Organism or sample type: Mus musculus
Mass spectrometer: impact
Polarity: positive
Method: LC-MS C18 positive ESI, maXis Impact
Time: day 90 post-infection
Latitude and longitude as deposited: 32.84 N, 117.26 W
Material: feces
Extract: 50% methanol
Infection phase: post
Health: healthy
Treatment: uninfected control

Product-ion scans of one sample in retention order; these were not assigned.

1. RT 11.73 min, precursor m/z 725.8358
725.837=100, 680.467=3, 679.463=6, 621.423=6, 583.397=3, 563.379=5, 554.877=2, 554.377=4, 525.858=3, 525.354=6, 505.338=6, 496.836=4, 496.334=7, 467.815=4, 467.313=8, 447.297=7, 438.793=4, 438.292=8, 409.772=3, 409.271=7, 389.254=5, 380.251=5, 371.243=2, 351.228=2, 313.203=2, 186.128=3, 175.137=3, 117.096=4

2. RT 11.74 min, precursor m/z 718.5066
715.234=33, 714.982=31, 679.463=85, 621.422=73, 583.398=30, 563.380=86, 554.379=44, 525.356=62, 506.343=28, 505.338=83, 496.835=31, 496.334=82, 467.314=96, 447.296=100, 438.795=37, 438.292=96, 409.271=76, 389.255=76, 380.249=59, 351.229=32, 313.202=36, 233.179=46, 186.129=44, 175.138=77, 157.126=34, 157.109=34, 117.095=91, 115.081=30

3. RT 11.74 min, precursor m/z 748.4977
745.854=6, 745.519=10, 745.187=10, 744.843=9, 727.178=4, 726.840=14, 726.507=35, 726.171=69, 725.838=100, 725.503=92

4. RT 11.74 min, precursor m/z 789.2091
789.210=100, 753.501=3, 740.849=3, 740.514=5, 740.178=4, 737.506=4, 725.834=3, 725.502=4, 679.458=4, 563.376=4, 562.372=3, 533.352=3, 525.353=5, 505.338=3, 504.330=5, 496.335=4, 475.311=4, 467.312=3, 447.300=4, 446.288=4, 438.291=3, 417.268=4, 409.270=4, 389.251=3, 388.251=3, 157.124=3, 117.097=6, 99.086=3

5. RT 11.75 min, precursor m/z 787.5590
753.501=41, 740.849=55, 740.512=59, 740.182=61, 737.509=50, 725.505=44, 679.464=65, 621.422=56, 563.379=50, 562.373=51, 533.354=56, 505.340=44, 504.330=56, 475.309=64, 467.313=41, 447.298=45, 446.290=41, 438.290=55, 417.269=58, 409.269=53, 405.252=55, 388.251=54, 233.178=51, 186.129=52, 175.138=55, 157.127=50, 117.095=100, 99.085=45

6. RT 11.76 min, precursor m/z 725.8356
725.837=100, 680.469=3, 679.463=6, 621.422=5, 583.396=3, 563.378=5, 554.878=2, 554.376=4, 525.856=3, 525.354=6, 505.339=5, 496.835=3, 496.333=6, 467.813=4, 467.312=8, 447.296=7, 438.794=4, 438.292=7, 409.773=3, 409.271=7, 389.254=5, 380.250=5, 371.243=2, 351.229=2, 313.202=2, 186.129=3, 175.137=3, 117.096=4

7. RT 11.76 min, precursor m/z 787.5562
753.502=61, 740.848=48, 740.507=68, 740.180=53, 737.508=75, 725.833=57, 725.501=55, 679.464=57, 621.415=44, 563.380=49, 562.375=67, 533.353=62, 505.339=77, 475.311=48, 467.313=61, 463.292=49, 447.297=56, 446.290=54, 438.292=62, 417.268=81, 409.271=50, 389.254=46, 388.246=64, 186.128=46, 175.139=70, 157.125=42, 117.096=100, 99.087=60

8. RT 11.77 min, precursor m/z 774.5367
774.536=100, 767.516=3, 737.505=4, 726.508=5, 726.170=12, 725.838=20, 725.500=14, 709.474=4, 621.430=3, 569.379=3, 563.382=3, 540.357=4, 525.354=3, 511.342=5, 496.335=3, 482.318=6, 467.314=4, 453.799=3, 453.294=6, 447.298=4, 438.293=6, 424.275=4, 409.771=3, 409.275=4, 395.256=4, 380.249=3, 175.137=3, 117.096=7

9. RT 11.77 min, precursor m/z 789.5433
789.547=100, 740.840=4, 740.514=5, 737.510=5, 726.173=6, 725.838=7, 725.503=6, 679.463=5, 621.422=4, 591.397=4, 533.356=6, 525.356=4, 505.338=5, 504.330=7, 496.334=5, 475.308=6, 467.814=4, 467.313=6, 447.297=5, 446.293=6, 438.293=6, 417.267=5, 409.268=4, 405.249=4, 388.246=4, 380.249=4, 117.095=6, 99.086=5

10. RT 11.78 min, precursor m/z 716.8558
715.233=44, 714.984=73, 714.731=100, 714.479=54, 713.744=23, 679.465=40, 621.422=41, 563.379=37, 554.878=23, 525.353=35, 505.339=52, 496.835=25, 496.333=47, 467.815=36, 467.312=53, 447.297=61, 438.793=22, 438.293=62, 409.272=61, 389.254=55, 380.250=53, 351.228=30, 233.178=37, 186.129=24, 175.137=34, 157.126=25, 117.096=57, 115.079=25

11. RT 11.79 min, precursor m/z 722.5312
680.467=29, 679.465=85, 621.422=72, 583.397=36, 563.380=63, 554.877=29, 554.376=50, 525.857=36, 525.355=70, 505.337=66, 496.835=42, 496.333=89, 467.814=46, 467.312=100, 447.295=89, 438.794=47, 438.292=96, 409.774=34, 409.271=84, 389.255=67, 380.250=61, 371.244=27, 351.228=31, 233.178=26, 186.128=32, 175.138=41, 157.108=29, 117.096=50

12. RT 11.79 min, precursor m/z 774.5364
774.536=100, 737.509=4, 726.505=4, 726.171=10, 725.838=17, 725.502=12, 679.463=4, 554.369=3, 540.861=3, 540.358=4, 525.356=3, 511.340=5, 496.330=3, 489.327=3, 482.818=3, 482.318=5, 467.311=6, 453.298=6, 447.297=4, 438.292=5, 424.276=4, 409.270=4, 395.254=4, 389.253=3, 380.252=3, 186.129=3, 157.108=3, 117.096=4

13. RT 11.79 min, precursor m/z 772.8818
769.858=18, 767.518=24, 737.508=32, 726.505=35, 726.174=56, 725.838=100, 725.502=80, 709.470=20, 679.467=23, 651.428=20, 621.422=22, 569.385=22, 563.383=22, 511.340=23, 477.307=18, 467.312=27, 453.298=20, 447.297=28, 438.291=38, 424.273=30, 419.265=22, 409.272=22, 395.254=27, 226.954=20, 175.138=32, 157.126=19, 117.097=38, 115.080=19

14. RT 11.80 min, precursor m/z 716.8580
715.234=42, 714.984=81, 714.731=100, 714.481=64, 713.744=23, 679.466=47, 621.420=42, 583.399=20, 563.381=46, 554.374=24, 525.357=40, 505.339=54, 496.837=26, 496.336=53, 467.819=30, 467.315=50, 447.296=60, 438.794=33, 438.292=66, 409.770=23, 409.270=42, 389.254=38, 380.251=43, 233.179=23, 186.128=22, 175.137=48, 117.096=52, 99.086=21

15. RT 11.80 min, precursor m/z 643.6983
641.679=34, 641.422=80, 640.911=100, 640.418=98, 621.424=29, 554.378=48, 518.348=35, 511.346=28, 505.330=28, 496.329=32, 490.322=31, 489.317=34, 482.820=29, 468.307=45, 460.304=29, 454.291=41, 453.297=29, 447.295=27, 431.286=38, 424.776=32, 424.280=34, 417.274=28, 410.263=39, 403.264=31, 402.263=32, 389.253=27, 381.244=30, 133.092=52

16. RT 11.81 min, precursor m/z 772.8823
767.519=30, 737.506=28, 726.509=24, 726.172=73, 725.836=100, 725.502=88, 709.475=21, 679.461=24, 621.420=23, 540.359=29, 525.357=25, 511.342=29, 505.339=21, 496.338=22, 482.819=21, 482.319=34, 467.314=27, 453.296=30, 447.297=24, 438.291=33, 424.275=32, 419.265=21, 409.271=30, 395.254=25, 389.254=23, 233.179=21, 175.137=25, 117.096=40

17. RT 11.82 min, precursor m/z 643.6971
641.935=25, 641.684=29, 641.424=35, 640.919=56, 640.413=100, 628.413=24, 599.399=27, 583.394=28, 577.882=27, 547.370=26, 541.350=26, 540.364=25, 525.351=39, 497.327=34, 496.836=43, 496.334=29, 489.324=23, 467.311=35, 463.306=27, 454.785=24, 446.283=25, 438.793=42, 438.294=33, 433.283=35, 431.291=29, 402.262=32, 380.252=28, 175.138=25

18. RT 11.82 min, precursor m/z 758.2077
755.858=47, 755.522=97, 755.190=96, 754.851=66, 740.847=69, 740.511=65, 740.180=100, 737.510=29, 723.498=35, 679.466=31, 621.420=28, 549.364=31, 547.376=23, 518.344=32, 505.341=34, 489.325=31, 467.307=26, 460.304=37, 447.293=31, 438.289=23, 431.289=24, 409.271=37, 402.265=25, 375.243=23, 313.206=23, 175.137=28, 157.129=23, 117.096=56

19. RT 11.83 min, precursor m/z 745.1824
745.185=59, 741.850=8, 741.516=13, 741.183=4, 737.507=5, 727.177=5, 726.844=10, 726.504=31, 726.173=57, 725.838=94, 725.503=100, 679.464=5, 525.357=4, 505.341=5, 496.836=4, 496.337=4, 467.312=4, 438.291=5, 409.270=7

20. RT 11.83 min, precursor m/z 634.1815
634.180=100, 632.416=4, 631.402=6, 605.913=3, 576.394=4, 569.890=4, 569.390=3, 563.382=2, 551.342=3, 548.375=3, 540.355=3, 533.349=3, 511.339=3, 496.338=3, 490.322=4, 484.482=3, 460.291=2, 453.290=3, 447.298=3, 431.285=3, 424.777=2, 419.269=3, 409.269=3, 380.247=5, 226.956=17, 158.969=10, 117.097=3, 90.981=4

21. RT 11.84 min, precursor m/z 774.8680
774.869=100, 767.516=5, 737.505=4, 726.505=5, 726.172=9, 725.839=16, 725.502=10, 709.473=5, 679.469=5, 540.361=6, 525.356=7, 511.341=5, 505.338=5, 496.833=5, 496.333=7, 482.315=7, 467.815=4, 467.313=6, 453.297=7, 447.295=4, 438.292=5, 424.275=7, 409.272=5, 395.256=5, 389.254=4, 380.248=4, 175.137=5, 117.096=5

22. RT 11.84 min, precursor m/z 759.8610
759.861=100, 740.845=7, 740.510=11, 740.179=8, 737.510=5, 723.495=4, 679.463=5, 665.446=4, 563.376=4, 554.875=4, 547.369=4, 525.354=4, 518.341=4, 505.332=4, 496.333=5, 489.323=4, 467.817=4, 467.313=6, 460.305=5, 447.296=6, 438.292=5, 433.280=5, 431.280=7, 409.273=6, 402.262=7, 380.249=3, 186.127=4, 117.096=7

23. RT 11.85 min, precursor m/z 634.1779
634.180=100, 632.418=4, 631.406=8, 605.411=2, 555.363=3, 554.365=3, 540.352=2, 526.840=2, 525.348=3, 518.854=4, 518.346=3, 489.330=4, 482.317=3, 461.294=3, 460.810=2, 460.309=2, 447.297=4, 446.282=2, 432.270=2, 424.275=4, 419.264=3, 409.262=3, 402.265=3, 388.244=3, 373.246=2, 343.214=3, 226.955=21, 158.969=10

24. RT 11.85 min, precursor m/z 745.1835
745.183=97, 741.848=5, 741.512=12, 737.509=7, 726.839=9, 726.504=26, 726.171=54, 725.837=100, 725.502=89, 679.462=7, 621.421=6, 583.389=4, 563.379=7, 554.374=5, 525.855=5, 525.354=7, 505.342=6, 496.833=5, 496.333=10, 467.312=11, 447.295=7, 438.294=11, 409.272=6, 389.253=7, 380.253=6, 186.129=5, 175.136=6, 117.096=5

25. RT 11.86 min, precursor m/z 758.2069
756.503=71, 755.521=55, 755.188=94, 754.854=77, 740.513=100, 740.179=65, 737.504=82, 679.461=66, 607.404=52, 576.388=54, 563.381=53, 554.372=53, 525.359=57, 496.338=59, 491.322=65, 489.322=55, 467.818=59, 467.313=92, 460.306=55, 438.290=65, 433.281=70, 431.280=75, 409.273=62, 402.263=81, 389.254=55, 175.137=76, 117.097=63, 99.086=51

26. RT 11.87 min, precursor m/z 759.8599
759.860=100, 740.515=4, 740.174=3, 737.503=3, 723.489=3, 679.468=3, 621.422=4, 563.376=3, 547.365=3, 525.356=4, 518.351=3, 496.334=5, 491.323=3, 489.831=3, 489.324=4, 467.313=5, 460.305=5, 447.298=3, 438.292=6, 431.284=5, 409.272=5, 402.264=5, 389.251=4, 380.250=4, 373.240=3, 175.139=3, 157.126=3, 117.095=4

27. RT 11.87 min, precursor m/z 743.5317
741.516=15, 741.180=34, 740.846=73, 740.511=100, 740.178=69, 737.506=10, 726.502=10, 726.170=27, 725.836=62, 725.500=67, 679.463=10, 621.424=8, 563.379=8, 554.374=6, 505.337=9, 496.836=6, 496.332=12, 467.812=7, 467.313=12, 447.296=11, 438.792=6, 438.292=11, 409.271=9, 389.253=8, 380.249=7, 175.137=6, 157.125=5, 117.096=7

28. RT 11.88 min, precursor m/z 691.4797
691.473=58, 689.715=53, 689.456=100, 689.216=87, 679.461=39, 642.434=36, 635.433=35, 621.411=35, 591.397=34, 541.355=49, 525.354=41, 490.302=38, 468.303=34, 467.314=49, 453.308=35, 447.285=41, 424.273=45, 419.263=34, 417.273=34, 410.262=45, 389.242=34, 380.253=39, 347.206=46, 233.180=39, 175.135=51, 157.126=39, 133.091=37, 117.096=43

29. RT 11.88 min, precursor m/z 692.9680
692.969=100, 689.723=5, 689.470=6, 681.439=5, 628.413=5, 577.388=6, 563.372=7, 562.374=5, 540.362=5, 533.855=6, 533.349=7, 526.345=5, 519.840=5, 519.331=6, 504.329=5, 490.317=6, 475.315=5, 467.321=5, 438.286=7, 425.264=5, 417.268=5, 409.270=5, 389.250=5, 226.955=8, 177.117=6, 175.137=7, 151.090=6, 133.091=6

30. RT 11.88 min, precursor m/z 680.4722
678.960=18, 678.705=44, 678.456=82, 678.204=100, 677.961=54, 677.714=20, 677.462=38, 677.410=62, 677.221=47, 676.966=30, 666.955=13, 649.438=12, 584.383=11, 570.369=10, 569.389=12, 549.356=11, 548.354=10, 533.355=14, 526.346=16, 519.339=14, 504.337=13, 475.307=10, 461.310=13, 439.280=10, 388.247=12, 177.114=11, 133.090=16, 117.096=14
